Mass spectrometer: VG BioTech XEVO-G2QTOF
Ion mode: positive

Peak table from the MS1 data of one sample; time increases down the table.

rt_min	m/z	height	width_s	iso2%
10.56	267.270	2.0e2	6	-
10.57	297.241	1.3e2	5	-
10.59	85.075	2.8e2	3	-
10.59	267.264	1.6e2	3	-
10.60	223.990	2.6e2	3	-
10.60	111.115	1.7e2	3	-
10.61	190.955	1.4e2	3	-
10.61	173.127	1.3e2	3	-
10.61	85.077	1.4e2	4	-
10.62	113.014	2.3e2	2	-
10.62	149.020	1.3e2	2	-
10.62	165.984	1.2e2	8	-
10.62	284.265	1.9e2	1	-
10.62	158.114	1.4e2	2	-
10.63	178.987	1.8e2	2	-
10.63	153.125	1.4e2	2	-
10.63	111.522	3.9e2	2	-
10.63	182.963	2.6e2	6	-
10.63	199.169	1.4e2	5	-
10.64	186.980	3.0e2	5	-
10.64	354.931	1.6e2	2	-
10.64	101.070	1.4e2	3	-
10.64	153.128	1.4e2	1	-
10.65	182.959	2.2e2	5	-
10.65	171.148	1.8e2	3	-
10.65	147.932	1.7e2	3	-
10.66	156.991	3.2e2	2	-
10.67	267.267	2.4e2	5	-
10.67	281.244	1.6e2	6	-
10.67	140.996	3.7e2	1	-
10.67	91.506	1.5e2	3	-
10.68	190.954	1.8e2	1	-
10.68	225.171	1.4e2	1	-
10.68	85.075	2.0e2	1	-
10.68	182.189	1.4e2	1	-
10.68	286.912	1.3e2	1	-
10.69	112.518	4.0e2	2	-
10.69	110.019	2.0e2	1	-
10.69	156.988	2.0e2	2	-
10.70	188.958	1.6e2	1	-
10.70	173.130	1.3e2	3	-
10.70	149.928	1.6e2	2	-
10.70	284.910	3.6e2	8	-
10.70	91.507	1.2e2	5	-
10.71	113.013	3.5e2	2	-
10.71	131.534	3.3e2	5	-
10.72	190.956	2.6e2	2	-
10.72	91.501	2.3e2	2	-
10.72	171.148	1.7e2	2	-
10.72	143.980	1.4e2	4	-
10.73	90.502	4.2e2	6	-
10.73	158.117	1.3e2	3	-
10.74	113.016	3.8e2	7	-
10.74	149.928	1.9e2	3	-
10.74	354.411	2.5e2	4	-
10.74	148.058	1.9e2	3	-
10.77	130.048	1.4e2	4	-
10.78	284.903	2.0e2	3	-
10.79	255.230	2.7e2	4	-
10.80	279.095	1.3e2	3	-
10.80	200.167	1.4e2	2	-
10.81	265.256	1.5e2	4	-
10.82	524.371	1.7e2	2	-
10.82	607.255	1.6e2	4	-
10.82	354.415	1.4e2	2	-
10.83	112.516	1.6e2	2	-
10.83	158.113	1.4e2	4	-
10.83	173.130	1.4e2	2	-
10.84	297.244	4.1e2	3	-
10.84	240.155	2.0e2	1	-
10.84	547.357	1.3e2	4	-
10.85	104.107	1.8e2	4	-
10.86	570.457	2.5e2	2	-
10.86	636.415	2.2e2	4	-
10.86	319.283	2.1e2	3	-
10.86	679.437	2.0e2	3	-
10.86	407.331	1.9e2	2	-
10.86	143.105	1.3e2	3	-
10.86	381.075	2.8e2	6	-
10.86	679.448	2.2e2	18	-
10.86	254.155	1.2e2	6	-
10.87	381.080	2.6e2	8	-
10.87	269.247	2.2e2	7	-
10.87	109.102	1.9e2	4	-
10.87	299.259	1.8e2	17	-
10.87	182.961	1.8e2	2	-
10.87	111.116	1.6e2	4	-
10.87	513.347	1.6e2	4	-
10.88	591.398	3.3e2	13	-
10.88	241.215	2.0e2	2	-
10.88	633.410	1.8e2	3	-
10.88	371.103	1.7e2	2	-
10.88	101.058	1.4e2	2	-
10.88	163.040	1.3e2	5	-
10.88	465.368	2.2e2	12	-
10.88	123.115	1.6e2	9	-
10.88	465.386	1.6e2	11	-
10.88	422.380	1.6e2	4	-
10.88	185.191	1.5e2	4	-
10.88	369.230	1.5e2	3	-
10.88	702.537	1.4e2	10	-
10.88	136.061	1.4e2	10	-
10.88	169.086	1.4e2	5	-
10.89	723.472	3.1e2	8	-
10.89	111.520	2.2e2	5	-
10.89	767.486	2.0e2	7	-
10.89	510.435	1.8e2	7	-
10.92	527.434	1.5e2	7	-
10.92	435.280	1.5e2	4	-
10.92	598.657	1.3e2	8	-
10.93	153.130	3.1e2	7	-
10.93	616.426	2.9e2	11	-
10.93	352.328	2.3e2	6	-
10.93	223.990	2.2e2	7	-
10.93	649.408	2.1e2	7	-
10.93	435.297	1.9e2	7	-
10.93	614.475	1.8e2	8	-
10.93	715.197	1.6e2	8	-
10.93	140.110	1.5e2	6	-
10.93	548.373	1.5e2	6	-
10.93	439.386	1.5e2	6	-
10.93	811.535	1.4e2	13	-
10.93	570.474	1.3e2	5	-
10.95	627.653	4.2e2	6	-
10.95	299.203	3.1e2	5	-
10.95	167.108	3.1e2	5	-
10.95	634.410	3.0e2	6	-
10.95	399.255	2.7e2	6	-
10.95	422.386	2.4e2	4	-
10.95	268.079	2.4e2	4	-
10.95	679.434	2.0e2	10	-
10.95	221.154	2.0e2	9	-
10.95	189.126	1.9e2	6	-
10.95	197.117	1.9e2	7	-
10.95	197.152	1.6e2	4	-
10.96	316.200	2.7e2	8	-
10.96	391.282	2.0e2	8	-
10.96	221.150	1.6e2	7	-
10.96	373.253	1.6e2	10	-
10.97	438.382	4.0e2	6	-
10.97	591.385	3.7e2	7	-
10.97	415.285	3.5e2	9	-
10.97	371.255	3.3e2	7	-
10.97	570.455	2.8e2	7	-
10.97	503.319	2.5e2	5	-
10.97	268.088	2.0e2	15	-
10.97	158.153	1.8e2	18	-
10.97	237.221	1.5e2	13	-
10.97	349.193	1.5e2	9	-
10.97	249.143	1.3e2	8	-
10.99	394.349	2.8e2	10	-
10.99	289.180	2.6e2	11	-
10.99	235.135	2.5e2	17	-
10.99	95.085	2.3e2	4	-
10.99	283.168	2.1e2	4	-
10.99	600.400	1.8e2	10	-
10.99	143.127	1.7e2	7	-
10.99	343.228	1.7e2	13	-
10.99	267.228	1.4e2	6	-
11.00	110.019	4.1e2	10	-
11.00	269.251	3.7e2	6	-
11.00	207.159	3.2e2	17	-
11.00	333.300	2.5e2	12	-
11.00	170.097	2.4e2	7	-
11.02	151.095	2.2e2	12	-
11.02	124.087	2.0e2	11	-
11.06	482.402	3.1e2	12	-
11.06	658.505	2.6e2	12	-
11.06	136.020	2.5e2	17	-
11.06	525.238	2.2e2	8	-
11.06	100.073	1.2e2	13	-
11.07	123.118	1.5e2	9	-
11.09	354.408	4.1e2	11	-
11.09	136.023	2.2e2	17	-
11.09	169.087	2.0e2	9	-
11.09	612.328	1.3e2	8	-
11.09	170.089	1.2e2	13	-
11.10	391.289	3.1e2	15	-
11.10	295.227	2.4e2	11	-
11.10	86.079	1.6e2	16	-
11.12	202.181	3.7e2	15	-
11.12	187.126	3.4e2	13	-
11.12	181.126	2.2e2	6	-
11.12	110.020	1.9e2	11	-
11.12	235.183	1.8e2	9	-
11.13	207.162	4.0e2	8	-
11.13	335.193	2.1e2	13	-
11.13	242.288	1.8e2	14	-
11.13	191.956	1.4e2	8	-
11.15	184.132	3.0e2	20	-
11.15	611.310	1.8e2	9	-
11.15	102.074	1.7e2	15	-
11.15	469.264	1.3e2	7	-
11.15	114.090	1.3e2	13	-
11.18	130.158	4.0e2	12	-
11.18	182.189	2.7e2	10	-
11.18	142.097	2.4e2	20	-
11.18	649.435	1.8e2	15	-
11.18	241.157	1.3e2	10	-
11.20	227.182	2.3e2	9	-
11.20	241.171	2.2e2	8	-
11.20	283.258	1.5e2	9	-
11.20	825.525	1.4e2	7	-
11.20	363.146	1.3e2	12	-
11.21	429.235	1.5e2	11	-
11.21	326.381	1.4e2	19	-
11.23	236.142	2.9e2	13	-
11.23	391.346	2.2e2	9	-
11.23	242.283	1.9e2	17	-
11.23	100.077	1.7e2	11	-
11.23	284.331	1.6e2	10	-
11.23	540.449	1.4e2	6	-
11.23	621.265	1.4e2	7	-
11.24	605.413	3.0e2	3	-
11.24	479.278	1.7e2	6	-
11.24	561.385	1.3e2	10	-
11.25	140.105	2.7e2	4	-
11.25	100.073	1.9e2	8	-
11.25	767.492	1.7e2	10	-
11.25	452.391	1.6e2	5	-
11.27	200.131	1.7e2	13	-
11.27	723.477	1.5e2	8	-
11.28	254.152	3.4e2	39	-
11.28	212.128	2.8e2	17	-
11.28	189.961	2.1e2	8	-
11.28	184.986	2.1e2	11	-
11.28	561.370	1.9e2	13	-
11.28	781.525	1.5e2	10	-
11.32	112.086	3.6e2	29	-
11.32	293.214	1.9e2	11	-
11.32	149.026	1.8e2	8	-
11.32	182.194	1.7e2	6	-
11.32	158.156	1.4e2	6	-
11.32	105.110	1.2e2	19	-
11.33	184.138	3.1e2	8	-
11.33	124.089	2.5e2	14	-
11.33	587.331	1.8e2	11	-
11.35	198.148	3.5e2	18	-
11.35	335.196	3.3e2	7	-
11.35	737.490	1.5e2	8	-
11.35	367.198	1.4e2	9	-
11.35	383.186	1.3e2	8	-
11.36	367.190	3.6e2	22	-
11.36	234.958	2.6e2	8	-
11.36	210.146	2.4e2	18	-
11.36	337.209	1.6e2	12	-
11.36	102.092	1.4e2	12	-
11.38	349.176	3.2e2	16	-
11.38	200.128	3.0e2	15	-
11.38	130.163	2.2e2	9	-
11.38	70.065	2.2e2	24	-
11.38	129.109	2.2e2	15	-
11.38	187.123	2.0e2	11	-
11.38	191.960	1.8e2	12	-
11.38	135.080	1.7e2	15	-
11.38	569.359	1.7e2	9	-
11.41	171.148	4.0e2	15	-
11.41	565.148	3.3e2	17	-
11.41	207.156	2.8e2	18	-
11.41	279.095	2.0e2	30	-
11.41	159.121	1.5e2	11	-
11.45	363.158	2.1e2	11	-
11.45	321.143	1.3e2	12	-
11.46	184.132	3.9e2	6	-
11.46	282.219	2.5e2	6	-
11.46	103.956	1.9e2	6	-
11.47	365.170	2.5e2	8	-
11.47	234.962	2.0e2	9	-
11.48	233.079	2.2e2	14	-
11.48	103.130	1.3e2	24	-
11.50	365.175	2.2e2	3	-
11.50	436.341	2.1e2	6	-
11.50	246.116	1.9e2	11	-
11.50	142.100	1.6e2	7	-
11.50	130.122	1.5e2	20	-
11.50	471.313	1.3e2	3	-
11.51	124.085	4.2e2	12	-
11.51	899.587	3.8e2	9	-
11.51	468.284	3.6e2	6	-
11.51	479.825	3.5e2	13	-
11.51	523.850	3.0e2	8	-
11.51	1030.671	2.7e2	9	-
11.51	524.362	1.9e2	11	-
11.51	231.100	1.6e2	14	-
11.51	158.155	1.6e2	5	-
11.51	920.703	1.6e2	6	-
11.51	86.079	1.6e2	23	-
11.51	502.843	1.5e2	5	-
11.53	367.183	3.4e2	27	-
11.53	985.620	2.5e2	10	-
11.53	503.337	2.2e2	10	-
11.53	468.778	1.9e2	8	-
11.53	763.500	1.4e2	8	-
11.57	335.195	2.9e2	8	-
11.57	556.326	1.7e2	8	-
11.59	788.613	4.1e2	12	-
11.59	568.491	4.0e2	6	-
11.59	289.136	3.2e2	8	-
11.59	502.330	1.8e2	9	-
11.60	480.427	3.7e2	7	-
11.60	722.511	3.6e2	8	-
11.60	719.371	3.4e2	4	-
11.60	788.467	2.5e2	5	-
11.60	546.373	2.2e2	8	-
11.60	170.093	2.1e2	18	-
11.60	741.345	2.1e2	5	-
11.60	419.376	1.7e2	7	-
11.60	760.423	1.5e2	6	-
11.62	284.331	2.2e2	5	-
11.62	547.370	1.5e2	8	-
11.62	590.429	1.4e2	7	-
11.62	401.212	1.3e2	14	-
11.63	235.182	2.5e2	11	-
11.63	941.654	2.1e2	3	-
11.63	142.099	1.7e2	19	-
11.63	508.448	1.3e2	10	-
11.65	242.286	2.4e2	18	-
11.65	458.327	2.3e2	8	-
11.65	275.126	1.7e2	15	-
11.65	210.146	1.6e2	11	-
11.66	184.128	1.3e2	7	-
11.69	143.123	3.8e2	10	-
11.69	365.161	3.6e2	10	-
11.69	985.616	1.9e2	6	-
11.69	723.477	1.8e2	6	-
11.69	381.159	1.8e2	11	-
11.69	200.125	1.7e2	6	-
11.71	458.277	2.2e2	7	-
11.71	413.187	1.6e2	5	-
11.71	102.092	1.5e2	9	-
11.71	369.197	1.3e2	5	-
11.72	853.581	4.3e2	3	-
11.72	207.160	2.6e2	19	-
11.72	383.185	1.6e2	6	-
11.73	124.086	4.2e2	11	-
11.73	399.189	2.6e2	19	-
11.73	136.020	2.3e2	6	-
11.73	191.962	1.8e2	11	-
11.73	545.359	1.7e2	6	-
11.73	233.075	1.6e2	10	-
11.73	385.199	1.5e2	7	-
11.73	381.174	1.5e2	7	-
11.73	409.165	1.5e2	5	-
11.74	202.179	3.6e2	16	-
11.74	565.144	2.6e2	17	-
11.74	241.165	1.6e2	4	-
11.74	246.121	1.4e2	18	-
11.74	212.163	1.2e2	7	-
11.75	235.179	3.2e2	19	-
11.75	353.208	3.0e2	11	-
11.75	338.348	1.3e2	6	-
11.76	171.151	2.7e2	12	-
11.76	321.133	2.2e2	8	-
11.76	140.106	1.9e2	8	-
11.76	235.135	1.5e2	9	-
11.76	409.183	1.3e2	21	-
11.77	254.151	3.7e2	9	-
11.77	112.088	2.5e2	6	-
11.77	111.020	1.7e2	8	-
11.77	277.102	1.5e2	3	-
11.79	369.205	2.2e2	9	-
11.79	526.222	1.9e2	5	-
11.79	589.415	1.6e2	8	-
11.79	242.278	1.6e2	5	-
11.80	279.096	1.4e2	22	-
11.80	413.172	1.4e2	5	-
11.80	565.161	1.3e2	6	-
11.80	284.323	1.3e2	6	-
11.80	189.056	1.3e2	4	-
11.84	379.148	1.8e2	12	-
11.84	198.152	1.8e2	11	-
11.84	707.373	1.6e2	8	-
11.84	677.438	1.3e2	4	-
11.84	422.299	1.2e2	11	-
11.85	637.407	3.3e2	6	-
11.85	613.481	2.7e2	4	-
11.85	787.480	2.7e2	4	-
11.85	139.915	1.6e2	15	-
11.85	122.921	1.6e2	7	-
11.87	200.167	4.0e2	9	-
11.87	182.193	2.9e2	10	-
11.87	234.961	2.8e2	11	-
11.87	792.560	2.6e2	4	-
11.87	363.162	1.8e2	10	-
11.87	200.127	1.6e2	18	-
11.87	413.180	1.4e2	5	-
11.88	143.128	2.3e2	5	-
11.88	399.194	1.4e2	7	-
11.88	277.104	1.3e2	7	-
11.89	284.330	2.3e2	7	-
11.89	747.421	1.9e2	3	-
11.89	815.521	1.6e2	9	-
11.90	367.187	3.1e2	9	-
11.90	429.240	1.4e2	12	-
11.92	231.098	3.1e2	16	-
11.92	242.285	1.7e2	5	-
11.92	149.022	1.6e2	6	-
11.92	212.126	1.4e2	13	-
11.93	504.313	3.7e2	5	-
11.93	1013.670	3.6e2	7	-
